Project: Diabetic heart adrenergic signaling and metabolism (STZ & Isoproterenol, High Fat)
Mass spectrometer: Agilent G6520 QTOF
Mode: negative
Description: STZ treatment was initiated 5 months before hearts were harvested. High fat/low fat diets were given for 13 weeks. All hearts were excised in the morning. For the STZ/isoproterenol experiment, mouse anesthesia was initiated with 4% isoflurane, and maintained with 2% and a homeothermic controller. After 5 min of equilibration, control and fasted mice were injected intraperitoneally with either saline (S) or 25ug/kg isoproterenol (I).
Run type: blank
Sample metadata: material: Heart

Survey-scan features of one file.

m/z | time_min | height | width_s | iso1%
278.143 | 5.63 | 1.9e3 | 8 | -
383.191 | 5.63 | 1.6e3 | 23 | -
220.108 | 5.63 | 1.5e3 | 30 | -
193.036 | 5.63 | 1.4e3 | 7 | -
236.082 | 5.64 | 5.5e3 | 7 | -
292.061 | 5.64 | 4.4e3 | 37 | 13
427.245 | 5.64 | 3.2e3 | 8 | -
113.054 | 5.64 | 2.9e3 | 8 | -
402.197 | 5.64 | 2.6e3 | 8 | -
470.272 | 5.64 | 2.4e3 | 8 | -
609.387 | 5.64 | 1.6e3 | 7 | -
794.539 | 5.64 | 1.5e3 | 33 | 32
221.108 | 5.66 | 2.0e3 | 9 | -
256.091 | 5.66 | 1.5e3 | 14 | -
186.103 | 5.66 | 1.5e3 | 5 | -
184.088 | 5.66 | 1.5e3 | 8 | -
189.103 | 5.66 | 1.4e3 | 7 | -
172.950 | 5.66 | 1.4e3 | 14 | -
451.285 | 5.66 | 1.4e3 | 9 | -
177.119 | 5.68 | 5.5e3 | 8 | 16
202.098 | 5.68 | 2.9e3 | 9 | -
399.269 | 5.68 | 1.8e3 | 9 | -
125.995 | 5.68 | 1.7e3 | 6 | -
204.059 | 5.68 | 1.6e3 | 7 | -
263.118 | 5.69 | 4.9e3 | 10 | -
130.077 | 5.69 | 4.0e3 | 9 | -
71.046 | 5.69 | 2.5e3 | 11 | -
1038.025 | 5.71 | 2.4e3 | 9 | -
600.202 | 5.71 | 2.4e3 | 6 | -
255.112 | 5.71 | 2.3e3 | 4 | -
602.193 | 5.71 | 2.1e3 | 8 | 36
509.256 | 5.71 | 1.8e3 | 10 | -
999.889 | 5.73 | 3.7e3 | 9 | 21
229.148 | 5.73 | 3.0e3 | 9 | -
102.056 | 5.73 | 1.9e3 | 7 | -
182.040 | 5.73 | 1.3e3 | 9 | -
138.867 | 5.74 | 2.6e3 | 9 | -
136.872 | 5.74 | 1.9e3 | 9 | -
133.044 | 5.76 | 5.6e3 | 6 | -
275.092 | 5.78 | 1.4e3 | 12 | -
